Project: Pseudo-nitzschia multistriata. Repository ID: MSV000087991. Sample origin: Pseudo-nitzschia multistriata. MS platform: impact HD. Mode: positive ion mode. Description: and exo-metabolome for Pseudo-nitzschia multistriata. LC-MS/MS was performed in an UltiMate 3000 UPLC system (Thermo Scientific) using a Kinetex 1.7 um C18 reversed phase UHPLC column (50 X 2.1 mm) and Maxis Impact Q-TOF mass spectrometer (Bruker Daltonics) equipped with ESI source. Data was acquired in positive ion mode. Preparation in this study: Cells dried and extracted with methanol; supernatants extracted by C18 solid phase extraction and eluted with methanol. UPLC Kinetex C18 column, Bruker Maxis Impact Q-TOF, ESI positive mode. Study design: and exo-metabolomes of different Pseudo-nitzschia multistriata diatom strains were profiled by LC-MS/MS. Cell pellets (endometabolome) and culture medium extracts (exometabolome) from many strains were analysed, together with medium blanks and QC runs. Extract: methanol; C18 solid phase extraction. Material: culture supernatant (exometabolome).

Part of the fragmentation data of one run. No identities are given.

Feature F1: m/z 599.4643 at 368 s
122.059;0.06 123.005;0.02 124.050;0.10 137.025;0.01 181.050;0.01 195.067;0.01 223.073;0.01 237.089;0.01 295.142;0.01 309.151;0.01 339.131;0.01 351.161;0.01 487.336;0.01 488.339;0.01 595.491;0.03 596.383;0.01 596.495;0.35 597.277;0.01 597.360;0.06 597.439;0.02 597.493;0.12 599.464;1.00

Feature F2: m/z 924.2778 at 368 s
167.026;0.08 223.045;0.08 225.019;0.10 239.071;0.10 284.996;0.21 297.070;0.10 299.046;0.37 355.059;1.00 356.061;0.33 357.058;0.16 358.054;0.09 359.015;0.40 360.020;0.13 361.017;0.08 371.090;0.39 372.096;0.08 373.072;0.11 415.031;0.12 429.082;0.32 430.084;0.11 431.081;0.08 445.116;0.15

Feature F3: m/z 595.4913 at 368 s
122.058;0.04 123.003;0.02 123.044;0.01 124.050;0.07 177.059;0.01 195.072;0.01 199.070;0.01 237.087;0.02 283.244;0.05 295.132;0.01 303.119;0.01 307.135;0.01 310.294;0.02 323.135;0.01 351.129;0.01 363.164;0.01 381.177;0.01 592.466;0.02 593.316;0.01 593.389;0.01 593.474;0.08 595.490;1.00

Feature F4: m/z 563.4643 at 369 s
111.004;0.03 125.024;0.01 149.063;0.01 153.022;0.12 163.081;0.01 181.022;0.08 181.094;0.02 191.079;0.08 195.111;0.01 209.092;1.00 210.096;0.11 211.098;0.02 219.077;0.03 237.090;0.61 238.093;0.10 255.106;0.02 265.161;0.03 293.159;0.03 507.400;0.02 561.400;0.01 561.452;0.01 563.461;0.04

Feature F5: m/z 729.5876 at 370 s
123.004;0.01 267.101;0.01 311.129;0.01 352.165;0.01 399.188;0.01 685.436;0.09 686.440;0.05 687.448;0.01 726.464;0.01 726.557;0.01 727.462;0.01 727.568;0.02 729.587;1.00

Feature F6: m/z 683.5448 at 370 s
209.093;0.01 237.091;0.01 255.212;0.01 495.257;0.02 551.338;0.01 607.395;0.01 608.393;0.01 680.554;0.02 681.442;0.01 681.542;0.02 683.544;1.00

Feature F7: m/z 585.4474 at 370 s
179.075;0.01 181.053;0.01 197.053;0.01 210.097;0.01 237.089;0.01 251.106;0.01 253.116;0.01 255.100;0.01 267.101;0.01 283.246;0.01 311.136;0.01 333.159;0.01 499.224;0.01 528.375;0.01 529.382;0.06 530.385;0.02 558.013;0.01 582.470;0.01 583.336;0.01 583.429;0.01 583.487;0.15 585.447;1.00

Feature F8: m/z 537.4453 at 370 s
68.995;0.02 122.058;0.02 123.005;0.02 123.041;0.02 137.062;0.02 235.072;0.02 235.114;0.02 251.025;0.04 271.159;0.02 282.260;0.04 299.289;0.02 307.093;0.05 308.100;0.02 363.159;0.10 364.159;0.02 419.228;0.02 497.275;0.08 498.277;0.02 535.291;0.02 535.435;0.02 535.470;0.02 537.446;1.00

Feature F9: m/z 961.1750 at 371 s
99.039;0.03 117.052;0.06 157.089;0.04 175.105;0.04 186.097;0.07 215.122;0.03 233.154;0.03 235.141;0.03 331.200;0.03 447.285;0.03 505.331;0.08 563.374;0.07 621.416;0.08 679.455;0.08 680.468;0.04 737.505;0.09 738.510;0.04 795.550;0.06 796.563;0.04 853.588;0.05 911.632;0.04 961.174;1.00

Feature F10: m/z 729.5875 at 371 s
195.073;0.01 209.052;0.01 235.110;0.01 255.102;0.01 685.439;0.11 686.440;0.06 687.437;0.02 688.446;0.01 693.566;0.01 726.539;0.01 727.454;0.01 727.526;0.01 727.575;0.02 729.588;1.00

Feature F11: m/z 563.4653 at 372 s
149.065;0.02 153.023;0.11 154.027;0.04 181.020;0.08 181.096;0.02 191.081;0.06 195.073;0.02 199.071;0.03 209.092;1.00 210.096;0.13 211.102;0.02 219.082;0.05 237.090;0.64 238.094;0.11 239.099;0.02 282.258;0.04 489.394;0.02 507.422;0.02 561.300;0.02 561.391;0.05 561.451;0.04 563.461;0.31

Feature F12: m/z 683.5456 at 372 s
123.005;0.01 137.022;0.01 177.061;0.01 235.071;0.02 268.106;0.01 295.135;0.01 329.142;0.01 495.261;0.04 496.259;0.02 497.268;0.02 551.329;0.05 552.325;0.03 607.388;0.02 608.405;0.01 649.540;0.02 663.457;0.02 665.462;0.01 680.552;0.03 681.355;0.01 681.426;0.02 681.543;0.04 683.546;1.00

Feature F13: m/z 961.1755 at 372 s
99.040;0.03 117.053;0.07 157.090;0.04 175.103;0.09 186.096;0.05 215.119;0.03 233.154;0.05 389.242;0.04 447.287;0.05 505.328;0.05 563.374;0.06 564.380;0.03 621.418;0.08 679.468;0.07 680.463;0.04 737.506;0.07 738.504;0.03 795.550;0.08 853.597;0.03 854.590;0.03 911.634;0.04 961.175;1.00

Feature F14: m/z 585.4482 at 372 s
109.060;0.03 123.005;0.10 137.026;0.04 139.038;0.04 179.078;0.04 193.057;0.06 209.053;0.05 237.083;0.03 277.125;0.04 283.249;0.03 295.128;0.05 311.133;0.04 313.148;0.03 323.133;0.07 329.144;0.03 385.166;0.04 527.392;0.04 529.382;0.04 579.931;0.05 582.480;0.09 583.490;1.00 585.448;0.46

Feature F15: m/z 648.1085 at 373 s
117.052;0.10 175.103;0.11 186.096;0.12 233.154;0.08 269.228;0.07 313.181;0.09 351.211;0.08 371.234;0.08 380.234;0.08 389.242;0.15 409.259;0.14 438.282;0.10 447.287;0.21 448.289;0.08 496.328;0.12 505.334;0.12 563.376;0.14 621.417;0.10 622.426;0.08 644.489;0.08 645.497;0.17 648.108;1.00

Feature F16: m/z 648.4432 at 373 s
117.051;0.06 175.103;0.05 186.096;0.07 255.213;0.05 269.226;0.06 329.144;0.06 351.212;0.06 371.230;0.07 380.237;0.05 389.242;0.14 409.256;0.08 438.282;0.07 447.286;0.15 467.298;0.06 496.327;0.06 505.329;0.08 525.343;0.05 563.374;0.12 621.421;0.10 622.421;0.05 645.501;0.11 648.443;1.00

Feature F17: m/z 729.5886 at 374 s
115.037;0.01 209.053;0.02 223.070;0.01 237.086;0.01 253.081;0.01 255.099;0.01 291.102;0.01 307.138;0.01 325.261;0.01 367.156;0.01 369.183;0.01 495.268;0.01 503.325;0.01 685.440;0.28 686.441;0.21 687.445;0.07 726.463;0.01 726.549;0.03 726.607;0.01 727.460;0.02 727.587;0.05 729.587;1.00

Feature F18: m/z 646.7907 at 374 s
117.052;0.38 157.072;0.35 175.105;0.46 186.097;0.37 313.183;0.51 331.197;0.42 351.211;0.41 371.229;0.45 380.737;0.34 389.240;0.89 409.261;0.44 438.280;0.59 447.287;0.97 467.302;0.45 496.330;0.46 505.331;0.66 506.331;0.50 563.375;1.00 564.376;0.38 621.421;0.57 643.493;0.88 644.494;0.95

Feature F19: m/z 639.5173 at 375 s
636.527;0.01 637.503;0.02 637.537;0.01 639.517;1.00

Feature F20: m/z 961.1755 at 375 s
99.039;0.03 117.052;0.05 157.074;0.03 157.090;0.05 175.104;0.06 186.097;0.05 215.124;0.03 233.152;0.03 389.242;0.06 447.285;0.06 505.335;0.06 563.377;0.06 621.417;0.08 622.427;0.04 679.461;0.09 737.503;0.07 738.505;0.04 795.552;0.08 796.548;0.05 853.591;0.05 911.638;0.03 961.175;1.00

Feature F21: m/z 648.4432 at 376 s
117.053;0.05 175.104;0.08 255.210;0.08 297.262;0.10 309.265;0.05 371.229;0.06 380.239;0.06 389.242;0.12 409.257;0.10 438.281;0.05 447.288;0.13 467.304;0.10 467.805;0.05 496.316;0.06 496.831;0.05 505.327;0.13 563.375;0.09 564.371;0.05 621.415;0.13 645.497;0.08 646.470;0.06 648.443;1.00

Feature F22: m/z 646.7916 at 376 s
117.053;0.55 175.105;0.35 233.152;0.48 244.146;0.34 255.211;0.43 325.255;0.40 351.213;0.39 380.236;0.65 389.242;0.85 409.258;0.54 409.761;0.61 438.280;0.59 447.289;1.00 467.302;0.69 467.803;0.44 496.325;0.39 505.334;0.78 563.374;0.69 621.421;0.50 643.491;0.69 643.524;0.60 644.494;0.37

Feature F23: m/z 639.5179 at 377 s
197.052;0.01 256.216;0.01 636.520;0.01 637.497;0.01 639.518;1.00

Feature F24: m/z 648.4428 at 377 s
117.052;0.08 175.102;0.17 186.096;0.07 269.229;0.07 297.263;0.09 313.180;0.07 331.188;0.06 380.235;0.13 389.241;0.12 409.260;0.07 438.281;0.13 447.289;0.15 448.299;0.07 467.306;0.17 467.804;0.06 505.328;0.15 525.351;0.09 563.376;0.13 621.419;0.20 622.416;0.07 646.474;0.10 648.441;1.00

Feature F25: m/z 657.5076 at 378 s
123.005;0.04 137.023;0.02 181.060;0.03 197.051;0.02 209.089;0.02 253.124;0.02 281.232;0.03 297.110;0.02 309.154;0.02 329.137;0.04 339.165;0.02 363.175;0.02 367.199;0.02 397.176;0.02 509.408;0.02 621.514;0.03 622.508;0.02 654.533;0.20 655.359;0.03 655.500;0.06 655.543;0.10 657.507;1.00

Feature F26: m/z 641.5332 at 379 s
639.414;0.01 639.518;0.16 641.533;1.00

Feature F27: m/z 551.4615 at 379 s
99.002;0.01 113.022;0.01 123.004;0.03 137.026;0.01 193.058;0.01 209.054;0.01 237.087;0.01 265.087;0.01 267.101;0.02 267.173;0.01 271.097;0.01 295.098;0.01 295.138;0.01 319.174;0.01 339.131;0.01 363.162;0.01 373.221;0.01 379.162;0.01 549.299;0.02 549.352;0.01 549.445;0.11 551.462;1.00

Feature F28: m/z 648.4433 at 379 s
117.055;0.19 157.070;0.14 175.101;0.13 186.096;0.14 255.211;0.13 269.231;0.12 297.264;0.11 309.265;0.12 389.245;0.25 409.256;0.25 438.785;0.12 447.288;0.28 448.296;0.13 467.303;0.27 496.823;0.12 505.330;0.32 563.379;0.25 621.418;0.19 645.501;0.20 646.484;0.16 646.554;0.15 648.444;1.00

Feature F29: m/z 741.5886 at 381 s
103.003;0.01 123.003;0.01 179.041;0.01 181.055;0.02 195.073;0.01 237.123;0.01 269.232;0.01 270.229;0.03 271.238;0.01 283.245;0.02 295.136;0.01 329.146;0.01 355.170;0.01 385.173;0.01 397.172;0.01 425.205;0.01 495.263;0.01 737.580;0.01 738.599;0.02 739.568;0.02 739.609;0.03 741.589;1.00

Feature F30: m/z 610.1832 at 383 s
72.999;0.11 149.013;0.19 167.024;0.27 239.073;0.64 240.073;0.13 284.992;0.64 285.992;0.16 286.991;0.11 299.045;0.51 300.046;0.15 303.003;0.10 344.964;0.10 355.059;1.00 356.058;0.45 357.055;0.14 373.068;0.11 415.030;0.09 418.987;0.15 419.988;0.08 420.985;0.08 607.489;0.13 608.486;0.10

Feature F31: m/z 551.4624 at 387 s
122.059;0.01 123.005;0.01 123.040;0.01 179.076;0.01 223.070;0.01 295.131;0.01 311.133;0.01 365.183;0.01 549.345;0.01 549.450;0.01 551.462;1.00

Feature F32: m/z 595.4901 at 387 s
99.000;0.01 122.060;0.04 124.048;0.04 153.096;0.01 193.057;0.02 195.071;0.02 197.053;0.01 209.054;0.02 267.100;0.01 283.100;0.01 293.119;0.02 310.296;0.01 327.318;0.02 333.150;0.01 341.148;0.01 349.185;0.02 592.494;0.02 592.563;0.01 593.312;0.01 593.374;0.02 593.470;0.03 595.490;1.00

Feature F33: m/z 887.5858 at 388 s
123.005;0.01 149.099;0.01 195.112;0.07 580.314;0.01 613.346;0.02 619.371;0.04 635.371;0.42 636.378;0.16 637.377;0.03 666.421;0.04 667.430;0.03 692.444;0.04 693.446;0.02 775.460;0.07 776.466;0.05 829.502;0.03 830.515;0.81 831.518;0.46 832.522;0.16 833.524;0.03 885.594;0.01 887.586;1.00

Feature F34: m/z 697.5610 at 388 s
83.015;0.01 88.067;0.01 151.043;0.01 166.068;0.01 249.087;0.01 253.121;0.01 269.231;0.01 270.234;0.02 283.249;0.01 305.113;0.01 311.281;0.01 323.125;0.01 331.159;0.01 351.135;0.01 351.212;0.01 379.168;0.01 392.297;0.01 411.228;0.01 694.574;0.03 695.403;0.01 695.578;0.07 697.561;1.00

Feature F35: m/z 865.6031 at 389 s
95.044;0.02 109.061;0.16 110.066;0.03 125.059;0.07 139.041;0.16 140.043;0.02 149.099;0.19 151.116;0.22 152.120;0.03 153.059;0.04 167.113;0.16 168.118;0.03 195.111;1.00 196.115;0.14 197.119;0.02 352.157;0.02 399.279;0.08 400.283;0.02 408.212;0.02 409.226;0.02 614.395;0.03 865.611;0.02

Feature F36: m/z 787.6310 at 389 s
122.060;0.10 123.004;0.01 123.064;0.02 124.051;0.04 173.048;0.03 174.939;0.01 181.055;0.01 211.069;0.01 265.124;0.01 295.138;0.01 381.177;0.01 495.261;0.01 513.283;0.02 551.332;0.01 607.390;0.01 663.456;0.01 664.453;0.01 784.456;0.01 785.435;0.01 785.556;0.02 785.627;0.02 787.631;1.00

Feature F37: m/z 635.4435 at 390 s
197.054;0.01 228.086;0.02 237.088;0.01 243.114;0.13 244.120;0.03 261.131;0.02 283.244;0.01 329.138;0.01 377.271;0.01 563.346;0.02 564.354;0.01 578.372;0.04 579.376;0.03 580.378;0.01 605.394;0.02 606.400;0.01 620.419;0.11 621.424;0.05 622.429;0.01 633.344;0.02 633.510;0.01 635.443;1.00

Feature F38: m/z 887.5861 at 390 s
167.111;0.03 195.111;0.03 235.105;0.03 253.084;0.03 278.172;0.04 471.285;0.03 619.375;0.05 635.371;0.35 636.373;0.20 637.381;0.04 666.423;0.04 667.426;0.03 692.439;0.05 693.446;0.03 775.464;0.08 776.458;0.03 777.457;0.03 830.515;1.00 831.518;0.59 832.519;0.13 885.595;0.03 887.586;0.99

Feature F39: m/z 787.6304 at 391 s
117.052;0.01 122.059;0.13 123.004;0.01 123.062;0.02 124.050;0.05 125.056;0.01 149.103;0.01 165.027;0.01 173.047;0.02 174.050;0.01 181.053;0.01 295.129;0.01 431.186;0.01 495.254;0.01 551.329;0.01 552.331;0.01 607.386;0.01 635.440;0.01 664.453;0.01 784.609;0.01 785.600;0.02 787.629;1.00

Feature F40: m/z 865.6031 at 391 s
109.061;0.19 110.064;0.04 123.006;0.08 125.061;0.08 135.081;0.04 139.041;0.17 149.099;0.27 150.102;0.04 151.115;0.26 152.118;0.09 167.113;0.19 195.111;1.00 196.114;0.15 209.056;0.04 211.069;0.06 353.148;0.05 449.292;0.04 455.219;0.05 489.222;0.06 525.308;0.06 863.599;0.04

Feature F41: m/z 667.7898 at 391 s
117.052;0.15 175.104;0.09 186.095;0.07 313.182;0.09 380.239;0.06 389.239;0.15 409.258;0.14 438.282;0.08 438.788;0.06 447.286;0.13 448.289;0.06 467.301;0.14 496.269;0.06 505.330;0.13 525.344;0.06 552.329;0.06 563.370;0.11 608.389;0.10 621.420;0.10 665.446;0.10 665.534;0.24 667.789;1.00

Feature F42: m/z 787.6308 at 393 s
115.038;0.01 122.059;0.66 123.062;0.06 124.051;0.17 127.088;0.01 130.123;0.01 195.074;0.01 197.056;0.01 254.126;0.01 255.098;0.01 341.142;0.01 495.260;0.09 551.325;0.09 552.333;0.03 607.391;0.08 608.395;0.05 609.399;0.02 663.459;0.06 664.456;0.02 785.616;0.03 785.674;0.01 787.632;1.00

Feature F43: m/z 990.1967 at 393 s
99.040;0.04 117.053;0.07 157.089;0.05 175.104;0.07 291.203;0.04 329.142;0.11 389.245;0.05 447.287;0.05 505.342;0.08 563.374;0.08 564.373;0.04 621.420;0.12 623.420;0.04 679.465;0.09 680.470;0.04 737.510;0.10 795.549;0.11 853.595;0.06 854.597;0.05 911.634;0.04 969.683;0.05 990.198;1.00

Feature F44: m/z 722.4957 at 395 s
383.132;0.01 439.196;0.09 440.201;0.02 495.261;0.49 496.266;0.15 497.269;0.02 551.327;0.54 552.331;0.21 553.332;0.05 607.391;0.48 608.395;0.20 609.398;0.04 663.455;0.27 664.460;0.13 665.460;0.03 685.438;1.00 686.441;0.22 703.450;0.01

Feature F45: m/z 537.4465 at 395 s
181.057;0.02 181.097;0.01 193.057;0.01 195.108;0.02 209.049;0.01 237.092;0.02 253.158;0.11 254.162;0.02 282.260;0.07 283.265;0.01 299.285;0.02 307.093;0.02 311.285;0.01 363.159;0.04 364.166;0.01 497.277;0.02 535.364;0.02 537.447;1.00

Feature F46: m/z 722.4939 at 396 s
383.132;0.01 439.196;0.08 440.201;0.03 495.261;0.49 496.265;0.16 497.266;0.03 551.326;0.52 552.330;0.19 553.333;0.03 607.391;0.44 608.394;0.17 609.397;0.04 663.456;0.23 664.459;0.10 665.463;0.03 685.437;1.00 686.440;0.21 703.449;0.01

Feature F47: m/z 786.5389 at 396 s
122.059;1.00 123.061;0.12 124.050;0.41 125.053;0.03 439.196;0.02 495.260;0.16 496.265;0.03 551.327;0.20 552.329;0.06 553.334;0.02 607.390;0.20 608.393;0.08 663.457;0.12 664.456;0.05

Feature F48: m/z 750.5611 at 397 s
72.033;0.07 86.052;0.06 88.035;0.05 88.068;1.00 90.047;0.10 443.222;0.05 495.259;0.16 496.258;0.13 551.324;0.21 552.333;0.11 607.390;0.25 608.391;0.13 663.459;0.23 664.474;0.10

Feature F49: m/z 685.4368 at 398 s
609.395;0.01 685.437;1.00

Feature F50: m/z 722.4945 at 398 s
383.131;0.01 439.197;0.09 440.199;0.03 495.260;0.46 496.264;0.14 497.267;0.02 551.325;0.48 552.331;0.18 553.331;0.03 607.390;0.40 608.394;0.15 609.397;0.04 663.455;0.22 664.458;0.11 665.459;0.02 685.436;1.00 686.440;0.20 703.450;0.02

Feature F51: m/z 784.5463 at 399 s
118.083;0.03 122.059;1.00 123.062;0.10 124.049;0.38 125.052;0.03 439.193;0.02 495.261;0.14 496.263;0.03 551.326;0.20 552.332;0.07 553.334;0.01 607.389;0.18 608.395;0.08 663.455;0.12 664.459;0.04

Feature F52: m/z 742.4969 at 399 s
80.004;1.00 81.005;0.03 83.016;0.10 383.132;0.03 439.199;0.13 440.199;0.07 495.261;0.73 496.268;0.20 497.260;0.03 551.328;0.83 552.329;0.39 553.330;0.04 607.391;0.70 608.391;0.34 609.400;0.05 663.456;0.55 664.464;0.21 665.465;0.04 685.429;0.11 686.437;0.07 740.612;0.05

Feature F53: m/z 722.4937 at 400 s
383.131;0.01 439.195;0.09 440.200;0.02 495.261;0.49 496.264;0.15 497.265;0.03 551.326;0.57 552.329;0.20 553.334;0.04 607.390;0.47 608.394;0.19 609.398;0.04 663.455;0.28 664.459;0.12 665.464;0.03 685.437;1.00 686.441;0.22 703.449;0.01

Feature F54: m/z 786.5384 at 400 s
122.059;1.00 123.061;0.09 124.050;0.37 125.052;0.02 127.086;0.02 439.192;0.02 495.261;0.16 496.264;0.04 551.326;0.19 552.329;0.06 553.337;0.01 607.390;0.17 608.395;0.06 663.456;0.11 664.457;0.04

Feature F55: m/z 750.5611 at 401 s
83.015;0.02 84.037;0.02 86.052;0.07 88.068;1.00 89.070;0.06 90.047;0.06 94.027;0.02 123.007;0.03 179.037;0.02 269.231;0.05 283.244;0.06 311.281;0.06 328.091;0.02 495.260;0.16 496.264;0.05 551.328;0.22 552.330;0.08 607.392;0.23 608.399;0.09 609.397;0.02 663.461;0.09 664.458;0.04

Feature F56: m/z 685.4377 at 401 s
553.333;0.01 685.437;1.00

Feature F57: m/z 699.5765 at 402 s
697.560;0.02 699.576;1.00

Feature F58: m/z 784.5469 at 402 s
118.083;0.03 122.059;1.00 123.005;0.01 123.062;0.12 124.050;0.23 125.051;0.01 127.086;0.01 439.196;0.01 495.262;0.09 496.265;0.03 551.325;0.13 552.333;0.04 553.334;0.01 607.391;0.09 608.396;0.04 663.457;0.08 664.464;0.02 781.438;0.01 781.613;0.02

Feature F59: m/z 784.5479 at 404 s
118.086;0.03 122.059;1.00 123.063;0.11 124.050;0.21 125.053;0.02 439.193;0.02 455.234;0.01 495.262;0.05 496.267;0.02 551.327;0.08 552.328;0.04 607.390;0.08 608.389;0.02 663.455;0.08 664.454;0.02 781.628;0.01

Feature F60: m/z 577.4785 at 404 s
137.022;0.02 193.061;0.01 195.073;0.02 223.071;0.01 237.085;0.01 251.105;0.02 257.098;0.02 307.131;0.02 317.128;0.01 323.136;0.02 363.167;0.02 371.161;0.02 393.213;0.01 431.346;0.01 443.226;0.01 461.317;0.01 475.340;0.01 487.217;0.01 517.401;0.01 575.306;0.02 575.417;0.05 577.479;1.00

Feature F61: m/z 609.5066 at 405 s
123.003;0.02 124.081;0.01 137.021;0.01 179.075;0.01 181.056;0.02 193.054;0.01 193.096;0.01 235.112;0.01 237.091;0.02 251.071;0.01 251.106;0.01 255.103;0.01 277.127;0.01 295.136;0.02 309.116;0.01 319.179;0.01 323.127;0.01 606.514;0.02 607.350;0.01 607.407;0.01 607.495;0.05 609.507;1.00

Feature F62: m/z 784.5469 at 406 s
118.085;0.06 122.059;1.00 123.006;0.02 123.062;0.10 124.050;0.23 127.085;0.01 295.131;0.02 339.139;0.02 439.206;0.01 467.257;0.02 495.263;0.07 496.258;0.02 508.292;0.02 551.331;0.08 552.331;0.04 607.386;0.07 608.392;0.04 663.446;0.04 664.463;0.02 665.456;0.02 781.624;0.04 782.616;0.02

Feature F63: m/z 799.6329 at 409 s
117.051;0.01 138.059;0.01 139.041;0.01 186.097;0.01 244.148;0.01 283.244;0.03 284.247;0.03 285.259;0.01 389.238;0.01 409.268;0.01 438.279;0.01 447.294;0.01 496.329;0.02 554.367;0.01 583.397;0.02 612.405;0.01 679.463;0.01 796.550;0.01 797.514;0.01 797.588;0.01 797.667;0.01 799.631;1.00
